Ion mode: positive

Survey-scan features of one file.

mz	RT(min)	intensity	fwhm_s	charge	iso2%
507.452	16.12	2.1e2	4	-	-
548.497	16.12	1.9e2	7	-	-
580.572	16.12	1.7e2	2	-	-
532.446	16.13	2.2e2	5	-	-
537.503	16.13	1.9e2	26	-	-
487.388	16.13	1.8e2	52	-	-
513.423	16.13	1.8e2	7	-	-
570.468	16.14	2.2e2	14	-	-
573.479	16.15	2.0e2	15	-	-
545.469	16.15	2.0e2	13	-	-
517.441	16.16	2.3e2	64	-	-
566.556	16.16	1.9e2	35	-	-
580.560	16.16	1.9e2	3	-	-
574.512	16.16	1.8e2	10	-	-
447.364	16.16	1.8e2	55	-	-
561.495	16.16	1.8e2	14	-	-
601.515	16.16	1.7e2	3	-	-
507.458	16.17	2.1e2	21	-	-
537.495	16.17	2.0e2	7	-	-
561.505	16.17	1.8e2	12	-	-
465.407	16.19	2.3e2	30	-	-
445.337	16.19	1.9e2	15	-	-
548.502	16.19	1.9e2	24	-	-
587.501	16.19	1.7e2	6	-	-
591.522	16.21	2.1e2	4	-	-
515.432	16.21	1.8e2	3	-	-
445.334	16.22	1.9e2	41	-	-
336.324	16.23	5.8e2	5	1	-
570.467	16.23	2.2e2	8	-	-
552.536	16.23	2.0e2	12	-	-
563.507	16.24	2.0e2	11	-	-
606.573	16.24	1.9e2	6	-	-
604.564	16.24	1.8e2	18	-	-
559.483	16.24	1.8e2	20	-	-
461.379	16.24	1.7e2	77	-	-
489.403	16.25	2.4e2	8	-	-
550.518	16.25	2.0e2	15	-	-
614.502	16.26	2.3e2	7	-	-
565.504	16.26	2.0e2	11	-	-
467.422	16.26	1.8e2	23	-	-
578.547	16.27	2.2e2	5	-	-
592.565	16.27	2.0e2	17	-	-
561.493	16.27	1.9e2	8	-	-
538.518	16.27	1.8e2	5	-	-
575.506	16.27	1.7e2	10	-	-
534.483	16.27	1.7e2	11	-	-
628.199	16.29	2.1e2	4	-	-
591.515	16.29	2.0e2	5	-	-
524.496	16.29	1.9e2	10	-	-
589.503	16.29	1.8e2	4	-	-
594.581	16.29	1.7e2	5	-	-
578.555	16.31	1.9e2	8	-	-
513.413	16.31	1.7e2	16	-	-
487.392	16.32	1.9e2	5	1	-
536.504	16.33	1.8e2	8	-	-
523.488	16.33	1.7e2	4	-	-
489.408	16.34	2.3e2	29	-	-
491.426	16.34	2.3e2	79	-	-
526.435	16.34	1.9e2	10	-	-
603.523	16.34	1.9e2	9	-	-
482.426	16.35	2.1e2	12	-	-
579.518	16.35	2.0e2	12	-	-
531.447	16.35	2.2e2	11	-	-
573.480	16.35	1.8e2	3	-	-
545.467	16.35	1.8e2	4	-	-
601.509	16.35	1.8e2	12	-	-
607.545	16.35	1.7e2	6	-	-
606.288	16.36	2.7e2	3	-	-
507.459	16.36	2.1e2	12	-	-
454.385	16.36	2.0e2	20	-	-
552.531	16.36	1.9e2	9	-	-
607.293	16.37	8.9e2	4	1	12
451.392	16.37	1.7e2	47	-	-
586.495	16.37	1.7e2	9	-	-
595.532	16.37	1.7e2	6	-	-
578.546	16.38	2.0e2	6	-	-
600.506	16.38	1.8e2	20	-	-
547.476	16.39	2.0e2	10	-	-
608.577	16.39	1.8e2	5	-	-
617.519	16.40	1.9e2	10	-	-
564.529	16.40	1.9e2	3	-	-
589.509	16.40	1.8e2	10	-	-
524.502	16.40	1.7e2	5	-	-
576.528	16.42	1.7e2	7	-	-
566.548	16.43	2.1e2	8	-	-
465.401	16.43	1.9e2	6	-	-
549.488	16.43	1.9e2	3	-	-
543.454	16.43	1.8e2	60	-	-
556.455	16.43	1.7e2	24	-	-
876.667	16.44	2.1e2	7	1	29
493.445	16.45	2.0e2	6	-	-
617.507	16.46	1.8e2	5	-	-
832.643	16.46	2.6e2	6	-	-
528.418	16.46	2.4e2	31	-	-
563.499	16.46	1.9e2	8	-	-
685.541	16.47	1.7e2	6	-	-
589.501	16.48	1.9e2	4	-	-
571.475	16.49	1.9e2	35	-	-
565.496	16.49	1.8e2	6	-	-
545.461	16.49	1.8e2	7	-	-
